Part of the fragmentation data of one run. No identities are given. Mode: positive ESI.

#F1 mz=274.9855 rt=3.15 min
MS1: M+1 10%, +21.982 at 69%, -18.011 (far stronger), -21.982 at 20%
-----
64.0025 | 11.54
67.0557 | 23.07
69.0673 | 11.54
74.0078 | 23.07
79.0564 | 11.54
85.0333 | 46.14
86.0093 | 34.62
93.0694 | 23.07
97.0108 | 23.07
98.9780 | 100.00
109.1054 | 23.07
132.0160 | 57.71
135.0855 | 23.07
151.0623 | 23.07
152.1109 | 23.07
154.1264 | 46.14
173.0773 | 23.07
177.0827 | 23.07
192.9061 | 34.62
195.0945 | 23.07
212.1160 | 46.14
230.1306 | 23.07
-----

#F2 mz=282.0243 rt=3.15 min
-----
54.9869 | 3.71
59.0528 | 3.71
60.0843 | 3.71
66.0354 | 3.71
71.9536 | 3.71
73.0726 | 7.42
80.9406 | 3.71
87.0316 | 3.71
98.9780 | 100.00
101.0609 | 3.71
112.9898 | 3.71
116.9908 | 3.71
132.0192 | 3.71
134.0568 | 7.42
136.0657 | 11.12
137.0774 | 3.71
170.0841 | 3.71
173.1383 | 3.71
197.0111 | 3.71
199.9811 | 7.42
223.9832 | 7.42
240.9967 | 29.57
-----

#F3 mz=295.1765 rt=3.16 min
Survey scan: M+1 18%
-----
86.0967 | 100.00
91.0548 | 20.69
92.8702 | 10.35
98.9738 | 31.03
111.0887 | 10.35
119.0489 | 20.69
123.0503 | 10.35
136.0772 | 83.98
136.9886 | 10.35
149.0310 | 10.35
154.1229 | 10.35
158.0664 | 10.35
165.0522 | 20.69
177.0771 | 10.35
182.0790 | 20.69
185.0799 | 10.35
185.9527 | 10.35
193.1677 | 8.87
218.8036 | 10.35
241.0010 | 10.35
277.8773 | 10.35
278.0976 | 10.35
-----

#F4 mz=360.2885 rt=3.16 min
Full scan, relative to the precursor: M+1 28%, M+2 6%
-----
60.0832 | 11.43
71.9489 | 5.71
72.0848 | 5.71
85.0307 | 100.00
98.9808 | 22.85
100.9733 | 5.71
103.0371 | 5.71
104.0338 | 5.71
110.0808 | 5.71
136.0673 | 11.43
144.0651 | 5.71
145.0535 | 11.43
146.0981 | 5.71
163.1529 | 11.43
172.9479 | 5.71
196.9480 | 11.43
199.1671 | 5.71
214.9623 | 28.56
241.9991 | 11.43
256.9721 | 47.49
258.9675 | 17.14
360.2913 | 28.56
-----

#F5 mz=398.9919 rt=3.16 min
-----
85.0320 | 12.43
98.9794 | 12.43
101.0454 | 12.43
129.0584 | 12.43
158.1159 | 12.43
180.9902 | 12.43
196.9500 | 24.85
198.9748 | 12.43
214.9603 | 24.85
215.9608 | 24.85
238.9263 | 12.43
256.9767 | 100.00
257.9824 | 10.65
258.2150 | 10.65
274.9986 | 12.43
315.0261 | 12.43
316.9622 | 12.43
340.9929 | 12.43
351.8319 | 12.43
355.7971 | 12.43
360.2859 | 24.85
363.3816 | 12.43
-----

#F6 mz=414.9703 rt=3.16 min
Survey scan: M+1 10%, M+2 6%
-----
44.0528 | 2.53
60.0560 | 2.53
98.9780 | 7.60
104.9791 | 2.53
136.0591 | 2.53
170.1244 | 2.53
199.9871 | 2.53
214.9665 | 10.14
215.1911 | 2.53
232.9684 | 2.53
237.8262 | 2.53
256.1663 | 2.53
256.9744 | 100.00
274.9869 | 5.07
280.0885 | 2.53
287.2914 | 2.53
312.9318 | 5.07
313.9743 | 2.53
332.9338 | 2.53
333.1159 | 2.53
341.9693 | 2.53
375.3437 | 2.53
-----

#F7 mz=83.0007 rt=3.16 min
-----
41.0168 | 5.91
42.0347 | 100.00
43.0125 | 5.91
44.9274 | 5.91
45.9858 | 5.91
48.0732 | 5.91
48.9040 | 5.91
49.9891 | 5.91
52.9950 | 5.91
54.0747 | 5.91
56.0539 | 5.91
56.9094 | 5.91
57.9649 | 5.91
60.0538 | 5.91
61.0533 | 5.91
62.0102 | 5.91
63.9249 | 5.91
64.9708 | 5.91
70.0248 | 5.91
71.9799 | 5.91
72.8985 | 5.91
73.0065 | 5.91
-----

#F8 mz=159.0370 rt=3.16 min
-----
41.9609 | 2.73
43.0143 | 3.18
43.9596 | 2.73
51.0429 | 2.73
52.0620 | 2.73
54.0395 | 2.73
54.9869 | 24.69
56.9635 | 3.18
58.0870 | 2.73
58.9330 | 2.73
61.0127 | 2.73
68.0502 | 6.37
71.9560 | 9.55
76.9329 | 18.33
79.9260 | 3.18
82.0546 | 3.18
98.9780 | 100.00
100.9620 | 3.18
109.1260 | 3.18
115.0608 | 6.37
117.0653 | 3.18
141.9810 | 3.18
-----

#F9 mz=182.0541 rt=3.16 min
-----
46.0659 | 3.51
54.9869 | 9.70
55.9908 | 2.34
56.9646 | 2.34
58.9513 | 2.34
71.9512 | 4.68
83.0006 | 35.33
96.9956 | 2.34
98.9766 | 100.00
99.9816 | 58.25
101.0129 | 3.51
110.0366 | 2.34
111.0073 | 18.24
137.0511 | 7.08
141.0398 | 3.51
166.9916 | 2.34
-----

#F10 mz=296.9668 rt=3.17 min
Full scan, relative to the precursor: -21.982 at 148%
-----
41.0060 | 4.72
43.9251 | 4.72
54.0571 | 4.72
54.9869 | 4.72
98.9780 | 100.00
112.9256 | 4.72
136.0673 | 4.72
146.9742 | 4.72
152.0727 | 4.72
154.9475 | 9.45
156.9535 | 14.17
170.8602 | 4.72
172.9534 | 9.45
196.1402 | 9.45
196.9460 | 23.62
199.9831 | 4.72
214.9644 | 36.33
219.1572 | 9.45
232.9727 | 4.72
234.7694 | 4.72
245.7454 | 9.45
258.7776 | 9.45
-----

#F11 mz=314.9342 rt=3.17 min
-----
44.9887 | 9.11
56.9508 | 9.11
57.0579 | 9.11
80.0907 | 9.11
94.0072 | 9.11
98.9780 | 97.61
130.0518 | 9.11
135.0659 | 9.11
149.1133 | 9.11
150.0157 | 9.11
154.9352 | 27.34
155.9146 | 9.11
157.0767 | 9.11
171.8813 | 9.11
174.0549 | 9.11
174.9200 | 9.11
196.9539 | 9.11
210.0802 | 9.11
214.9623 | 18.23
232.9341 | 83.94
250.9344 | 18.23
256.9721 | 100.00
-----

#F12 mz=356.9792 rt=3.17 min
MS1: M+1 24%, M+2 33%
-----
41.9199 | 33.33
80.9495 | 33.33
84.0319 | 33.33
98.9780 | 66.65
113.0496 | 33.33
118.9707 | 33.33
134.9222 | 33.33
146.9946 | 66.65
154.9370 | 33.33
172.8647 | 33.33
196.9460 | 33.33
198.9847 | 33.33
208.8030 | 33.33
210.0904 | 33.33
214.9644 | 66.65
215.9443 | 33.33
232.9255 | 100.00
239.7982 | 66.65
241.0010 | 33.33
256.9812 | 66.65
257.9734 | 66.65
296.9640 | 66.65
-----

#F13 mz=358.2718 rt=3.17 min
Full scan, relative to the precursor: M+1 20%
-----
60.0821 | 3.27
83.0851 | 3.27
85.0281 | 40.43
95.0881 | 4.91
98.9780 | 11.91
137.1399 | 3.27
145.0569 | 3.27
154.9370 | 3.27
214.9541 | 6.54
256.9744 | 100.00
274.9916 | 4.91
341.1045 | 4.91
-----

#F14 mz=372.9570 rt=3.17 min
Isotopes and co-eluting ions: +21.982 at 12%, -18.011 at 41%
-----
98.9878 | 20.00
118.1184 | 20.00
123.0597 | 60.01
132.9964 | 20.00
136.0739 | 20.00
172.9534 | 20.00
196.9500 | 20.00
202.0953 | 20.00
214.9644 | 60.01
228.9064 | 20.00
232.9319 | 20.00
235.1141 | 20.00
254.9082 | 20.00
256.9767 | 100.00
263.1205 | 20.00
267.1135 | 20.00
270.9307 | 20.00
271.9471 | 20.00
272.8958 | 20.00
274.9077 | 20.00
287.7155 | 20.00
312.9368 | 79.98
-----

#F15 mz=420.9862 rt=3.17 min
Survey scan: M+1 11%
-----
79.0490 | 25.00
104.9964 | 75.00
151.0139 | 25.00
155.8462 | 25.00
180.9826 | 50.00
186.8257 | 25.00
199.0580 | 25.00
214.9562 | 25.00
218.7849 | 25.00
239.9310 | 25.00
252.0665 | 25.00
256.9834 | 75.00
263.0042 | 50.00
274.9846 | 25.00
288.9039 | 25.00
298.7661 | 25.00
303.0200 | 25.00
316.9497 | 25.00
320.3188 | 25.00
338.9768 | 100.00
349.9207 | 50.00
353.3044 | 25.00
-----

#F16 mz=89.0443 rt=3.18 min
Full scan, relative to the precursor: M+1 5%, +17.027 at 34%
-----
40.9664 | 21.42
43.0181 | 21.42
43.9774 | 21.42
44.9812 | 21.42
45.9916 | 25.00
47.0218 | 21.42
47.9934 | 21.42
49.0152 | 21.42
50.0786 | 21.42
53.9859 | 21.42
55.0578 | 50.00
58.0303 | 25.00
59.0000 | 50.00
61.0150 | 50.00
66.0732 | 25.00
66.9247 | 21.42
67.9715 | 21.42
68.8783 | 21.42
72.0837 | 100.00
74.0212 | 21.42
75.9317 | 21.42
77.9173 | 21.42
-----

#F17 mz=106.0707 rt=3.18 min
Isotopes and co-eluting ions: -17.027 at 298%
-----
40.9080 | 3.63
41.0402 | 55.03
41.9691 | 3.11
43.0199 | 3.11
44.0156 | 3.11
44.9812 | 7.25
45.9897 | 10.88
46.9968 | 3.63
47.9457 | 3.11
49.0132 | 3.63
50.9225 | 3.11
53.0002 | 3.11
54.0138 | 3.11
55.0568 | 3.11
57.0718 | 3.11
58.0688 | 7.25
61.0106 | 100.00
74.0115 | 3.63
79.0341 | 3.63
83.9534 | 3.63
89.0439 | 22.02
91.0549 | 3.63
-----

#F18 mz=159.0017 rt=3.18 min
-----
43.0301 | 2.71
44.0128 | 2.71
45.9363 | 2.71
46.0640 | 2.71
48.9129 | 2.71
50.9075 | 2.71
51.9881 | 2.71
53.0227 | 2.71
54.9859 | 17.94
56.0508 | 2.71
56.9678 | 9.50
58.0688 | 2.71
59.0604 | 3.17
61.0084 | 3.17
71.9525 | 9.50
76.9318 | 15.83
95.0718 | 3.17
98.9767 | 100.00
99.9803 | 3.17
117.0594 | 3.17
131.0733 | 3.17
132.0808 | 3.17
-----

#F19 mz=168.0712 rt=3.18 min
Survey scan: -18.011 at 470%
-----
41.0051 | 9.99
45.0340 | 4.99
53.0370 | 9.99
55.9467 | 4.99
65.0457 | 9.99
67.0558 | 75.15
77.0427 | 14.98
79.0578 | 19.97
81.0533 | 9.99
84.9971 | 9.99
86.0016 | 9.99
94.0673 | 100.00
95.0540 | 14.98
98.9753 | 9.99
106.0692 | 19.97
113.9796 | 14.98
122.0641 | 63.04
123.0723 | 9.99
137.0496 | 9.99
148.0463 | 9.99
150.0606 | 99.90
151.0625 | 9.99
-----

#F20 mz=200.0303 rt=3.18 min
-----
54.9859 | 6.98
71.9537 | 4.11
76.9305 | 3.02
98.9781 | 100.00
-----

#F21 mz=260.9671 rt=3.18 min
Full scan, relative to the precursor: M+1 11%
-----
54.9901 | 5.08
70.0660 | 5.08
72.0611 | 2.54
76.9305 | 2.54
86.0981 | 5.08
98.9781 | 100.00
99.9775 | 5.08
100.9706 | 2.54
101.9559 | 2.54
102.9702 | 5.08
131.8822 | 2.54
135.0857 | 2.54
140.0254 | 2.54
141.0416 | 5.08
150.8484 | 2.54
158.0419 | 2.54
158.9318 | 5.08
159.0417 | 2.54
182.9222 | 2.54
188.0844 | 2.54
218.9578 | 2.54
219.9508 | 2.54
-----

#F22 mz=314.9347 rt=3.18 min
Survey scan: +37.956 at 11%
-----
58.9438 | 9.25
71.9525 | 18.51
98.9781 | 100.00
99.9705 | 9.25
127.0104 | 9.25
136.0151 | 9.25
166.0488 | 9.25
174.9276 | 9.25
196.9502 | 18.51
198.9671 | 9.25
206.0405 | 7.93
206.1676 | 7.93
207.0807 | 7.93
207.8620 | 7.93
210.0887 | 7.93
211.1390 | 7.93
214.9585 | 27.76
232.9279 | 89.40
250.9324 | 9.25
256.9747 | 64.55
296.9644 | 9.25
297.1727 | 9.25
-----

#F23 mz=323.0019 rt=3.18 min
-----
48.9680 | 2.01
54.9859 | 2.01
56.9678 | 4.02
73.0498 | 2.01
98.9767 | 63.09
100.0225 | 2.01
109.9056 | 2.01
112.9930 | 2.01
136.0659 | 2.01
178.0774 | 2.01
180.9772 | 2.01
196.9798 | 2.01
198.9889 | 2.01
205.0753 | 2.01
222.9205 | 4.02
232.9387 | 2.01
235.1122 | 2.01
239.0983 | 2.01
240.9926 | 100.00
246.8706 | 2.01
256.9612 | 2.01
259.0086 | 8.04
-----

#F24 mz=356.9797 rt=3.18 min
-----
61.0271 | 25.00
62.9144 | 25.00
98.9767 | 75.00
145.0825 | 25.00
165.1879 | 25.00
198.9671 | 25.00
214.9729 | 25.00
240.9970 | 75.00
242.9229 | 25.00
249.0504 | 25.00
251.1173 | 25.00
254.9467 | 25.00
255.2834 | 25.00
256.9770 | 100.00
257.9873 | 25.00
259.0108 | 25.00
274.9524 | 25.00
296.9595 | 50.00
297.9630 | 25.00
332.2858 | 25.00
334.2048 | 25.00
351.0973 | 25.00
-----

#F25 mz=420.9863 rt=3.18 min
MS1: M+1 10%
-----
59.0572 | 25.00
75.9807 | 50.00
95.0704 | 25.00
104.9937 | 100.00
112.0374 | 25.00
126.0761 | 25.00
136.0642 | 25.00
180.9772 | 50.00
218.9578 | 50.00
256.9725 | 75.00
262.9909 | 50.00
270.0250 | 25.00
273.2515 | 25.00
273.9629 | 25.00
280.9998 | 21.42
296.7392 | 25.00
296.9595 | 25.00
338.9773 | 50.00
342.9529 | 25.00
376.2814 | 75.00
380.1734 | 25.00
408.3246 | 25.00
-----

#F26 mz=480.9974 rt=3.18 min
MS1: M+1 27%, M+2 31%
-----
54.9276 | 13.38
55.9341 | 13.38
102.0581 | 13.38
147.1295 | 13.38
149.8386 | 13.38
184.0815 | 26.76
187.0566 | 13.38
232.1992 | 13.38
256.9725 | 100.00
257.0874 | 13.38
260.1362 | 13.38
262.9681 | 13.38
285.1044 | 13.38
296.9547 | 13.38
297.9387 | 13.38
300.1844 | 13.38
308.7992 | 13.38
318.8996 | 13.38
323.0111 | 26.76
333.8426 | 13.38
338.9773 | 53.52
398.9929 | 40.14
-----

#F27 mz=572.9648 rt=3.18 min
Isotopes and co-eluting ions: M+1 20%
-----
59.0637 | 60.01
172.9093 | 20.00
175.8321 | 20.00
193.2129 | 20.00
206.0122 | 20.00
231.0998 | 20.00
256.9747 | 100.00
269.1896 | 20.00
286.7679 | 20.00
289.3105 | 20.00
338.9799 | 20.00
353.7700 | 20.00
368.8813 | 20.00
369.1836 | 20.00
398.9845 | 20.00
414.9711 | 100.00
421.3885 | 20.00
430.0352 | 20.00
431.0003 | 20.00
446.8490 | 20.00
452.0689 | 20.00
470.9190 | 20.00
-----

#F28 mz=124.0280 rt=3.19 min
-----
42.0356 | 100.00
43.0393 | 5.33
48.0002 | 2.28
48.9365 | 2.28
49.9484 | 2.28
51.0008 | 2.28
51.9374 | 2.28
54.0458 | 2.28
55.9604 | 2.28
59.9341 | 2.28
62.9858 | 2.28
65.0899 | 2.28
68.0527 | 2.28
69.0487 | 2.28
78.0340 | 2.67
79.0403 | 8.00
80.0543 | 2.67
80.9458 | 2.67
83.0007 | 31.98
101.0116 | 8.00
106.0287 | 2.67
111.0119 | 10.66
-----

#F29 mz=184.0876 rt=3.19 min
-----
41.0060 | 2.60
43.0181 | 2.60
59.0485 | 2.60
60.0473 | 2.60
74.0248 | 2.60
80.0342 | 2.60
81.0660 | 2.60
82.9981 | 99.32
84.0835 | 2.60
84.9984 | 7.81
86.0955 | 5.20
94.0319 | 2.60
96.0844 | 5.20
98.9711 | 2.60
101.0116 | 42.87
101.9531 | 19.02
109.0380 | 2.60
111.0074 | 100.00
112.0047 | 2.60
113.0124 | 2.60
115.9127 | 2.60
124.0268 | 5.20
-----

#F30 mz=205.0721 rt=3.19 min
-----
44.0492 | 9.44
56.0561 | 9.44
58.9978 | 37.74
74.0635 | 9.44
78.9591 | 18.87
82.9969 | 47.19
85.0101 | 100.00
86.9897 | 28.32
101.0116 | 9.44
102.0425 | 47.19
102.9688 | 9.44
104.9951 | 9.44
110.0736 | 9.44
110.8905 | 9.44
111.0089 | 18.87
113.0034 | 18.87
116.0519 | 9.44
129.1704 | 9.44
132.9690 | 9.44
133.1473 | 9.44
134.1058 | 9.44
146.0847 | 9.44
-----

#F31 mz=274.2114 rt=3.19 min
-----
44.0501 | 2.61
57.0389 | 2.61
60.0833 | 2.61
85.0308 | 100.00
95.0882 | 5.22
98.9781 | 5.22
113.1035 | 2.61
144.1091 | 2.61
215.1357 | 5.22
232.9322 | 2.61
274.2095 | 3.91
-----

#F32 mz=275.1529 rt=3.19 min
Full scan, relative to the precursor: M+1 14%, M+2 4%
-----
58.9967 | 16.91
67.0547 | 19.97
69.0697 | 25.29
85.0308 | 45.09
86.0081 | 52.59
86.9923 | 13.53
88.0244 | 13.53
91.0603 | 13.53
93.0708 | 16.91
97.0151 | 53.22
98.9781 | 27.78
109.1041 | 13.53
132.0146 | 100.00
135.0857 | 57.81
137.1006 | 25.93
151.0591 | 28.42
154.1283 | 68.36
169.0759 | 37.21
195.0909 | 17.47
212.1183 | 90.33
230.1245 | 18.27
258.1295 | 16.91
-----

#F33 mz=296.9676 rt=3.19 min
-----
46.0669 | 17.58
56.9657 | 17.58
69.0697 | 8.79
80.9420 | 8.79
83.9650 | 8.79
85.0295 | 8.79
86.0081 | 8.79
91.0804 | 8.79
93.0776 | 8.79
97.0040 | 8.79
98.9823 | 17.58
102.0538 | 8.79
107.0805 | 8.79
125.0399 | 8.79
132.0130 | 17.58
154.1266 | 26.37
154.9424 | 17.58
172.9537 | 26.37
196.9483 | 64.65
212.1142 | 17.58
214.9585 | 100.00
219.1575 | 35.16
-----

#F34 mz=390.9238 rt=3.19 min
-----
57.0729 | 11.11
71.0885 | 11.11
77.9173 | 5.55
98.9781 | 11.11
111.0889 | 5.55
112.0493 | 5.55
114.0471 | 5.55
149.0312 | 70.75
167.0409 | 5.55
170.8274 | 5.55
194.1028 | 5.55
196.9463 | 5.55
208.9089 | 5.55
214.9647 | 5.55
247.8232 | 5.55
248.1596 | 4.76
256.9702 | 100.00
271.7690 | 5.55
279.1770 | 5.55
328.0137 | 5.55
331.7659 | 5.55
332.9291 | 5.55
-----

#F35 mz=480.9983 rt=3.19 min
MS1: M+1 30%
-----
133.9301 | 20.00
149.0329 | 39.99
166.8974 | 20.00
180.9829 | 20.00
181.8479 | 20.00
184.0758 | 39.99
186.1140 | 20.00
201.9517 | 20.00
240.9904 | 39.99
256.9725 | 100.00
274.9873 | 39.99
299.0143 | 20.00
305.8673 | 20.00
322.9934 | 20.00
328.3370 | 20.00
338.9799 | 39.99
340.3163 | 39.99
353.0170 | 20.00
359.1456 | 20.00
360.9029 | 20.00
361.9235 | 20.00
398.9985 | 60.01
-----

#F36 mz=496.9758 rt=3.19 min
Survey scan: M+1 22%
-----
55.9940 | 10.30
74.9880 | 10.30
98.9585 | 10.30
137.9708 | 10.30
149.0981 | 10.30
180.9829 | 20.59
184.0892 | 10.30
213.1265 | 10.30
215.8454 | 10.30
216.8024 | 10.30
248.1596 | 10.30
256.9770 | 100.00
273.9186 | 10.30
274.9780 | 10.30
282.9255 | 10.30
312.9397 | 20.59
338.9850 | 41.19
344.0364 | 10.30
362.9134 | 10.30
363.3981 | 10.30
394.9356 | 20.59
414.9711 | 51.46
-----

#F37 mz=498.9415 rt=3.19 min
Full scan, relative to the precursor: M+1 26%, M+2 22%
-----
111.1111 | 25.00
180.9829 | 25.00
211.2677 | 25.00
254.1977 | 25.00
256.9770 | 50.00
258.9724 | 25.00
263.1755 | 25.00
296.9474 | 50.00
297.9630 | 25.00
312.9272 | 25.00
330.9371 | 21.42
338.9773 | 25.00
358.3444 | 25.00
372.7864 | 25.00
372.9059 | 25.00
412.9409 | 75.00
413.8925 | 25.00
414.9797 | 25.00
416.9746 | 25.00
430.9449 | 25.00
454.9510 | 100.00
456.9226 | 25.00
-----

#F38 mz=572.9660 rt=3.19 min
-----
45.9392 | 20.00
162.8804 | 20.00
213.8863 | 20.00
256.9792 | 39.99
265.1124 | 20.00
265.2612 | 20.00
276.9063 | 20.00
334.0301 | 20.00
412.4185 | 17.14
414.9682 | 100.00
432.8667 | 20.00
437.2725 | 20.00
446.8876 | 39.99
452.4873 | 20.00
470.9373 | 20.00
484.8295 | 20.00
488.9476 | 20.00
490.8264 | 20.00
491.7079 | 39.99
520.5203 | 20.00
558.6439 | 20.00
572.9612 | 39.99
-----

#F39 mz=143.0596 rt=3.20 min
-----
41.0168 | 28.56
46.9688 | 28.56
49.0516 | 28.56
49.9951 | 28.56
53.0493 | 28.56
55.9593 | 28.56
57.0410 | 28.56
58.0892 | 28.56
59.9624 | 28.56
60.9491 | 100.00
64.0161 | 28.56
64.9425 | 28.56
69.0486 | 28.56
71.9549 | 33.33
72.9417 | 28.56
74.9478 | 28.56
79.0253 | 33.33
81.0166 | 28.56
83.0032 | 33.33
84.0036 | 28.56
101.9502 | 66.65
111.0074 | 33.33
-----

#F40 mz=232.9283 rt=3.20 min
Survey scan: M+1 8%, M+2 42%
-----
54.9859 | 10.00
76.9317 | 10.00
98.9781 | 100.00
115.0096 | 10.00
142.0448 | 8.57
144.0618 | 8.57
145.0114 | 8.57
146.8432 | 8.57
149.1083 | 8.57
150.9519 | 10.00
152.9667 | 8.57
154.0288 | 8.57
154.1405 | 8.57
154.9284 | 10.00
157.0927 | 8.57
160.9811 | 8.57
161.0863 | 8.57
164.2121 | 8.57
165.0470 | 8.57
165.2023 | 8.57
187.0430 | 10.00
188.0824 | 10.00
-----

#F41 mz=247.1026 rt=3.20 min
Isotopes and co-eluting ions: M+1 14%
-----
56.0498 | 8.64
79.9827 | 8.64
83.0352 | 8.64
96.9874 | 8.64
98.9739 | 25.93
103.9837 | 17.29
104.9965 | 8.64
136.0642 | 100.00
143.0179 | 8.64
148.0633 | 17.29
149.0139 | 8.64
157.0540 | 8.64
164.1149 | 8.64
178.9768 | 7.41
180.7825 | 7.41
181.2060 | 7.41
183.0495 | 7.41
184.1330 | 17.29
185.0036 | 7.41
188.0728 | 8.64
230.0775 | 8.64
244.9971 | 8.64
-----

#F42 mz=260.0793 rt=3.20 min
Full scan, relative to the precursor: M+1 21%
-----
44.0520 | 2.67
54.9869 | 2.67
76.0223 | 2.67
98.9767 | 100.00
116.9864 | 2.67
157.0469 | 2.67
-----

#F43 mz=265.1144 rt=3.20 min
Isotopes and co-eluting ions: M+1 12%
-----
82.0292 | 11.46
98.9767 | 2.68
112.0404 | 3.36
120.0832 | 2.14
136.0658 | 100.00
148.0668 | 9.43
178.0736 | 11.45
217.0901 | 6.70
223.9834 | 4.03
-----

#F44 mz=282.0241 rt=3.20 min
-----
82.0266 | 3.70
98.9781 | 100.00
120.0847 | 5.55
134.1009 | 3.70
136.0642 | 40.62
199.9833 | 3.70
217.1004 | 3.70
240.9991 | 22.16
-----

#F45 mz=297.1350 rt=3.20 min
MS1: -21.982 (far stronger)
-----
46.0678 | 14.43
57.0718 | 28.86
80.9496 | 14.43
98.9809 | 28.86
107.0513 | 14.43
135.1167 | 14.43
136.0642 | 14.43
140.0735 | 28.86
154.9354 | 43.31
170.8604 | 14.43
172.9499 | 28.86
196.9521 | 72.17
204.9203 | 14.43
207.1291 | 14.43
214.9584 | 100.00
219.1532 | 57.71
232.9729 | 28.86
247.0936 | 14.43
256.9724 | 14.43
266.1270 | 14.43
269.1665 | 28.86
275.8758 | 14.43
-----

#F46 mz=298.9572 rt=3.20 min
-----
59.0636 | 6.28
71.9585 | 6.28
74.1010 | 6.28
80.9496 | 6.28
84.0139 | 6.28
98.0310 | 6.28
98.9781 | 100.00
99.9803 | 31.40
102.0439 | 6.28
136.0675 | 12.56
137.0693 | 12.56
137.9757 | 6.28
153.0415 | 6.28
154.9389 | 6.28
172.9499 | 25.12
214.9667 | 12.56
216.9472 | 41.11
240.9947 | 18.84
256.9611 | 12.56
257.9759 | 25.12
280.9832 | 12.56
283.0554 | 12.56
-----

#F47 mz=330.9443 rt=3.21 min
-----
59.0636 | 22.52
98.9893 | 100.00
108.0921 | 11.26
109.1026 | 11.26
196.9462 | 11.26
200.0807 | 11.26
215.0656 | 9.65
218.1370 | 9.65
219.7674 | 9.65
220.0654 | 9.65
220.7915 | 9.65
225.9754 | 9.65
227.1642 | 9.65
228.9172 | 9.65
230.8861 | 9.65
231.7753 | 9.65
232.0514 | 9.65
257.9669 | 11.26
270.9240 | 11.26
309.2882 | 11.26
312.9246 | 11.26
313.1385 | 11.26
-----

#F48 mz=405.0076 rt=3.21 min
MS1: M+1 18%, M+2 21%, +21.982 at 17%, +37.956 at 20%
-----
104.9965 | 50.00
118.9034 | 50.00
136.0642 | 50.00
180.9904 | 50.00
242.9535 | 50.00
247.0008 | 50.00
256.9634 | 100.00
262.9885 | 50.00
263.2940 | 42.85
264.2252 | 42.85
266.1362 | 42.85
267.8377 | 42.85
268.8830 | 42.85
270.0110 | 42.85
270.8430 | 42.85
273.0609 | 42.85
273.2096 | 42.85
274.8101 | 42.85
274.9965 | 42.85
276.9834 | 42.85
277.9408 | 42.85
322.9807 | 50.00
-----

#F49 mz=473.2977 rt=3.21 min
-----
70.0648 | 30.44
82.0699 | 15.22
104.0568 | 45.65
140.0120 | 15.22
142.0381 | 15.22
143.1188 | 15.22
183.1541 | 30.44
211.1553 | 30.44
217.1439 | 30.44
245.1402 | 15.22
256.9746 | 100.00
260.2585 | 15.22
263.1481 | 30.44
274.9802 | 15.22
312.9147 | 15.22
334.3408 | 15.22
342.2010 | 15.22
376.2322 | 15.22
379.9924 | 15.22
386.8860 | 15.22
388.8871 | 15.22
390.9184 | 30.44
-----

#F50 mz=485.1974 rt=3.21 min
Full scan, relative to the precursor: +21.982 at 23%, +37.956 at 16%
-----
54.9942 | 17.14
57.0676 | 17.14
57.9586 | 17.14
59.0734 | 17.14
125.9956 | 20.00
147.0817 | 20.00
173.1329 | 20.00
224.0780 | 20.00
260.9754 | 20.00
285.2159 | 20.00
297.1023 | 20.00
339.0263 | 20.00
358.9271 | 20.00
366.9349 | 20.00
368.1446 | 20.00
382.9981 | 20.00
384.8238 | 20.00
393.0999 | 20.00
402.9635 | 20.00
424.9732 | 20.00
441.1897 | 20.00
485.1945 | 100.00
-----

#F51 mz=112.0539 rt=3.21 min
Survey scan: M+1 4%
-----
40.0185 | 3.72
42.0347 | 7.43
43.0300 | 3.72
52.0195 | 20.19
54.9880 | 5.58
56.9646 | 3.72
67.0305 | 13.28
68.0132 | 18.77
69.0475 | 7.43
71.0269 | 3.72
71.9513 | 5.58
82.0546 | 3.72
83.0596 | 5.58
94.0427 | 9.30
95.0252 | 100.00
112.0537 | 11.38
-----

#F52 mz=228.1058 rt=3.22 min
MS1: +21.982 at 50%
-----
95.0265 | 6.29
98.9781 | 2.39
112.0523 | 100.00
-----

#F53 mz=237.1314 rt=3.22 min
-----
41.0393 | 7.43
69.0463 | 14.87
79.0928 | 7.43
80.0518 | 14.87
81.0735 | 7.43
87.0461 | 7.43
93.0722 | 14.87
95.0265 | 7.43
98.9767 | 7.43
100.0281 | 7.43
103.0586 | 22.30
105.0642 | 7.43
107.0644 | 7.43
108.0511 | 14.87
111.0104 | 14.87
112.0508 | 68.65
113.0467 | 7.43
120.0832 | 100.00
123.0832 | 7.43
124.0643 | 7.43
125.0713 | 63.72
126.9502 | 7.43
-----

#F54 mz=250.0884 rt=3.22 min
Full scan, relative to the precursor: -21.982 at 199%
-----
54.9859 | 6.96
69.9426 | 3.48
81.0710 | 3.48
98.9795 | 100.00
101.0652 | 10.44
110.0485 | 3.48
111.0814 | 3.48
116.9864 | 3.48
134.0390 | 10.44
136.0609 | 3.48
149.0946 | 6.96
171.0607 | 2.98
171.7949 | 2.98
172.0086 | 2.98
174.0754 | 3.48
174.9238 | 2.98
178.7813 | 2.98
204.1204 | 3.48
208.8702 | 3.48
232.1371 | 3.48
233.9542 | 3.48
238.9961 | 3.48
-----

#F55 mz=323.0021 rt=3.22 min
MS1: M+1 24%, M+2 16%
-----
98.9767 | 37.55
240.9947 | 100.00
259.0062 | 7.01
306.1967 | 2.80
-----

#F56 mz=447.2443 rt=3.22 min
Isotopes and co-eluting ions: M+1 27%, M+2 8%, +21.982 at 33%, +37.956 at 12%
-----
57.0697 | 7.24
69.0708 | 4.83
71.0849 | 2.42
85.1034 | 4.83
86.0994 | 100.00
87.9492 | 2.42
98.9809 | 4.83
104.0540 | 2.42
146.0642 | 4.83
149.0277 | 7.24
157.1438 | 7.24
161.1006 | 4.83
174.0625 | 7.24
185.1355 | 12.08
240.9969 | 12.08
259.0062 | 4.83
259.1442 | 4.83
268.8530 | 4.83
287.1487 | 24.61
297.9968 | 4.83
323.1928 | 4.83
426.4549 | 4.83
-----

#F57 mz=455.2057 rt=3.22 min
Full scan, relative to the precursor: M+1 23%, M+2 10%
-----
59.9069 | 2.60
86.0994 | 5.21
95.0265 | 2.60
112.0537 | 100.00
148.9282 | 2.60
183.1522 | 2.60
187.9880 | 2.60
214.9625 | 5.21
228.0908 | 2.60
245.0984 | 2.60
248.2171 | 2.60
256.9724 | 5.21
271.9219 | 2.60
287.1440 | 2.60
295.9842 | 2.60
312.9420 | 5.21
313.1086 | 2.60
314.1689 | 2.60
320.0525 | 2.60
326.8692 | 2.60
372.9546 | 5.21
447.2797 | 5.21
-----

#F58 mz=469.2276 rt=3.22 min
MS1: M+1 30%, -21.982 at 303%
-----
57.9372 | 8.81
112.0582 | 8.81
264.7418 | 8.81
267.8907 | 8.81
296.1535 | 8.81
307.1466 | 7.55
307.7923 | 7.55
308.0339 | 7.55
308.7990 | 7.55
312.2935 | 8.81
327.1488 | 8.81
352.1619 | 8.81
367.1799 | 8.81
380.1787 | 8.81
390.0325 | 8.81
398.1763 | 46.12
403.2852 | 8.81
423.1933 | 8.81
442.1377 | 8.81
451.1937 | 8.81
455.3976 | 8.81
469.2247 | 100.00
-----

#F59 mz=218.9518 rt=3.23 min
-----
54.9838 | 6.01
66.9753 | 6.01
71.9526 | 12.02
76.9355 | 6.01
98.9768 | 100.00
105.1262 | 6.01
120.0587 | 6.01
131.0765 | 12.02
145.0792 | 18.03
146.0915 | 18.03
146.9353 | 5.15
148.0652 | 6.01
150.1106 | 5.15
151.9344 | 5.15
154.1232 | 5.15
154.9390 | 5.15
155.0632 | 6.01
157.0806 | 5.15
157.9307 | 5.15
158.8734 | 5.15
176.1454 | 6.01
215.9736 | 6.01
-----

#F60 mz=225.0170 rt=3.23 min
-----
70.0673 | 9.59
72.0885 | 4.79
82.9982 | 100.00
84.9933 | 4.79
96.0789 | 14.38
98.8971 | 4.79
101.0102 | 75.93
101.9559 | 77.29
105.0340 | 14.38
110.0648 | 4.79
111.0060 | 38.57
122.9789 | 9.59
124.0253 | 42.80
124.9379 | 4.79
130.0424 | 4.79
139.1272 | 4.79
140.1452 | 4.79
142.0131 | 4.79
143.0432 | 9.59
146.0762 | 4.79
147.0443 | 4.79
208.1844 | 9.59
-----

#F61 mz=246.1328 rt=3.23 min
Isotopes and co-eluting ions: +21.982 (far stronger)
-----
45.9916 | 25.00
82.9995 | 100.00
84.0024 | 25.00
85.0309 | 50.00
87.0501 | 50.00
91.0577 | 25.00
98.0770 | 25.00
101.0074 | 25.00
101.9503 | 25.00
103.0573 | 50.00
103.9652 | 25.00
107.0558 | 50.00
110.0707 | 25.00
111.0016 | 25.00
119.0215 | 25.00
130.0664 | 25.00
131.0508 | 25.00
146.9234 | 25.00
155.8798 | 25.00
157.0506 | 25.00
174.0904 | 25.00
200.1226 | 25.00
-----

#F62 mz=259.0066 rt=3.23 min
-----
47.9574 | 6.56
56.9721 | 6.56
98.9782 | 100.00
99.9832 | 13.11
100.9707 | 6.56
105.9767 | 13.11
110.0457 | 6.56
128.9980 | 6.56
135.0792 | 6.56
140.0737 | 13.11
141.0467 | 13.11
154.9408 | 6.56
156.9449 | 6.56
158.9319 | 6.56
172.9575 | 6.56
176.9372 | 13.11
187.0894 | 6.56
196.9563 | 6.56
198.9811 | 6.56
216.9557 | 6.56
242.1526 | 6.56
246.1382 | 6.56
-----

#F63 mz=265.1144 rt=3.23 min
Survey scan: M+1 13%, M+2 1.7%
-----
82.0280 | 12.59
112.0419 | 4.89
136.0659 | 100.00
148.0652 | 6.14
177.0699 | 3.90
178.0775 | 13.29
217.0862 | 2.33
223.9878 | 3.50
-----

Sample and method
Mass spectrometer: ABI Sciex 6600 TripleTOF
Run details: run type: pooled QC; sample source: MCF-7 cell; material: Breast cancer cells; treatment: quality control; chromatography: Reversed phase; ACQUITY UPLC BEH Amide (100 x 2.1mm,1.7um)
Dataset: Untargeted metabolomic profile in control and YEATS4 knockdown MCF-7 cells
